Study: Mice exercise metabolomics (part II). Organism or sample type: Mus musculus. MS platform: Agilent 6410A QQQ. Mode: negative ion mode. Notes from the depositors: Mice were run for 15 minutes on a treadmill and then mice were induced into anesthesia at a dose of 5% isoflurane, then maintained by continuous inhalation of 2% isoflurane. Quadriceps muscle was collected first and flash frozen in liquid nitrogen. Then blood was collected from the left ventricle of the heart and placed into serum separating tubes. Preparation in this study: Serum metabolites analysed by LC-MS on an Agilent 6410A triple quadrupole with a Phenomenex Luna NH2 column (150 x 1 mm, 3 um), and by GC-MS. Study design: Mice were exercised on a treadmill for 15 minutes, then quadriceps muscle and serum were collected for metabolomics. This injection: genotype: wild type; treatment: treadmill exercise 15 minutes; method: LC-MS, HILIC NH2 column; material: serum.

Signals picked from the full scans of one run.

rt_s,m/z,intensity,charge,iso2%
456,286.911,9.4e2,-,-
456,329.232,9.3e2,-,-
457,597.096,1.2e3,-,-
457,347.091,1.1e3,-,-
457,254.006,8.9e2,-,-
458,274.052,2.9e3,-,-
458,288.066,1.3e3,-,-
459,331.100,1.4e3,-,-
459,329.092,1.4e3,-,-
459,276.051,1.2e3,-,-
459,145.097,9.5e2,-,-
460,339.034,2.3e3,1,48
460,316.064,1.1e3,-,-
460,542.140,9.1e2,-,-
461,325.022,2.4e3,-,-
461,141.017,1.9e3,-,-
461,189.104,1.8e3,-,-
461,236.095,1.5e3,-,-
461,330.079,1.5e3,-,-
461,209.069,8.4e2,-,-
462,143.107,2.1e3,-,-
462,327.017,1.3e3,-,-
462,286.102,1.3e3,-,-
462,222.026,1.2e3,-,-
462,148.040,8.7e2,-,-
463,208.935,3.5e3,-,-
464,159.078,1.1e3,-,-
465,243.123,1.5e3,-,-
465,262.061,1.1e3,-,-
465,328.963,9.9e2,-,-
465,377.089,8.7e2,-,-
466,263.057,1.9e3,-,-
466,202.108,1.2e3,-,-
466,235.107,9.3e2,-,-
466,341.035,9.2e2,-,-
467,183.963,2.3e3,-,-
467,129.091,1.1e3,-,-
467,74.025,8.6e2,-,-
468,203.106,1.2e3,-,-
468,258.920,1.1e3,-,-
469,164.002,1.1e3,-,-
469,330.971,9.9e2,-,-
470,543.016,2.3e3,-,-
470,271.152,1.2e3,-,-
470,336.081,1.2e3,-,-
470,433.974,1.1e3,-,-
470,280.983,1.1e3,-,-
471,418.001,2.4e3,-,-
471,297.974,8.6e2,-,-
472,793.045,1.4e3,1,-
472,204.068,1.3e3,-,-
472,558.989,1.3e3,-,-
472,189.090,9.6e2,-,-
472,668.030,9.1e2,-,-
473,809.020,1.0e3,-,-
474,134.895,2.6e3,-,-
474,539.004,1.4e3,-,-
474,918.057,1.1e3,1,-
474,434.125,9.1e2,-,-
475,629.179,3.0e3,-,-
475,630.171,1.5e3,1,-
475,307.065,1.1e3,-,-
477,787.036,3.0e3,1,-
477,136.892,9.7e2,-,-
478,1024.088,9.6e2,-,-
478,1164.079,9.4e2,1,-
479,912.053,2.7e3,1,53
479,1147.108,1.8e3,-,-
479,1137.612,8.8e2,-,-
481,1023.089,3.1e3,-,-
481,1135.114,2.2e3,2,-
481,1037.066,1.6e3,-,-
481,1137.113,1.5e3,1,-
481,1162.081,1.4e3,1,-
482,1072.607,1.7e3,2,-
482,880.076,1.1e3,-,-
482,1144.102,8.8e2,1,-
483,1197.621,2.8e3,1,-
483,1148.104,2.8e3,1,-
483,1198.122,1.9e3,2,-
484,1074.109,9.3e2,1,-
485,1136.113,2.6e3,-,-
485,193.053,1.6e3,-,-
485,1143.104,8.7e2,-,-
486,129.092,9.8e2,-,-
486,80.965,8.5e2,-,-
488,771.479,2.0e3,2,-
488,1073.607,1.8e3,1,-
488,1040.039,1.5e3,-,-
488,228.161,1.1e3,-,-
488,755.079,9.9e2,-,-
490,1136.614,1.6e3,-,-
491,628.061,3.2e3,-,-
491,1129.124,2.5e3,1,22
491,128.007,1.5e3,-,-
491,1065.615,1.3e3,-,-
491,1128.628,9.8e2,-,-
492,938.102,3.7e3,1,-
492,253.016,1.2e3,-,-
493,131.084,2.3e3,-,-
493,772.484,1.5e3,-,-
494,252.021,2.1e3,-,-
494,81.955,1.0e3,-,-
494,1005.106,9.3e2,-,-
495,938.599,3.3e3,-,-
495,106.981,1.6e3,-,-
495,773.492,1.4e3,-,-
495,1001.605,1.3e3,-,-
496,760.485,2.3e3,2,-
497,376.034,3.5e3,-,-
497,1004.109,2.1e3,-,-
498,875.593,3.3e3,-,-
498,1000.607,2.6e3,-,-
498,759.475,9.0e2,-,-
499,1127.623,2.9e3,-,-
499,880.084,1.8e3,-,-
500,375.039,2.4e3,-,-
501,999.607,3.6e3,-,-
501,121.029,2.1e3,-,-
501,750.490,9.1e2,-,-
502,879.092,2.6e3,-,-
502,190.054,1.8e3,-,-
502,115.074,1.1e3,-,-
503,761.492,2.6e3,2,-
505,178.050,1.3e3,-,-
505,117.054,9.1e2,-,-
506,734.469,3.7e3,2,-
507,119.976,1.6e3,-,-
507,59.015,8.9e2,-,-
508,173.118,3.1e3,-,-
508,1039.062,9.4e2,-,-
509,1024.094,9.0e2,-,-
511,762.497,1.5e3,1,-
512,772.061,2.1e3,-,-
512,721.462,1.0e3,2,-
512,206.010,8.7e2,-,-
513,1022.094,2.1e3,-,-
513,789.032,1.3e3,1,-
514,522.034,2.1e3,-,-
514,132.084,1.2e3,-,-
514,375.035,1.0e3,-,-
515,299.102,2.2e3,1,-
515,763.001,9.7e2,-,-
516,396.018,1.5e3,-,-
516,74.025,1.4e3,-,-
516,1043.073,1.1e3,-,-
516,647.049,1.1e3,-,-
517,539.137,1.8e3,-,-
517,662.020,1.6e3,-,-
517,171.138,1.5e3,-,-
517,899.079,1.0e3,-,-
518,523.030,3.1e3,1,-
518,721.968,9.6e2,-,-
518,144.066,8.9e2,-,-
519,722.469,1.5e3,2,-
519,558.991,8.4e2,-,-
520,750.497,2.1e3,1,-
520,648.044,1.3e3,-,-
521,934.031,8.5e2,-,-
522,537.007,3.9e3,1,-
522,918.061,1.3e3,-,-
522,280.983,9.9e2,-,-
523,199.168,8.7e2,-,-
525,809.017,1.0e3,-,-
526,285.101,2.6e3,-,-
526,288.977,1.3e3,-,-
527,147.067,2.3e3,-,-
527,793.046,1.5e3,-,-
527,433.975,9.5e2,-,-
527,751.505,9.2e2,-,-
527,668.025,8.8e2,-,-
528,543.015,2.3e3,-,-
529,558.986,1.4e3,-,-
529,129.092,9.9e2,-,-
530,109.042,2.2e3,-,-
530,272.007,1.9e3,-,-
530,271.154,9.0e2,-,-
530,760.484,8.7e2,-,-
531,273.001,2.8e3,-,-
531,417.073,1.1e3,-,-
531,539.143,8.8e2,-,-
532,418.001,2.2e3,-,-
533,737.994,4.2e3,-,-
533,227.066,1.2e3,-,-
534,313.115,2.0e3,-,-
534,308.033,1.6e3,-,-
535,193.054,1.9e3,-,-
536,749.997,1.6e3,-,-
536,126.998,1.2e3,-,-
536,121.031,9.6e2,-,-
537,285.102,2.9e3,-,-
537,230.988,1.5e3,-,-
538,738.500,4.1e3,-,-
538,256.238,1.4e3,-,-
539,167.044,2.2e3,-,-
539,193.056,1.8e3,-,-
540,159.103,3.0e3,-,-
540,199.805,1.1e3,-,-
541,187.101,2.8e3,-,-
541,241.218,9.0e2,-,-
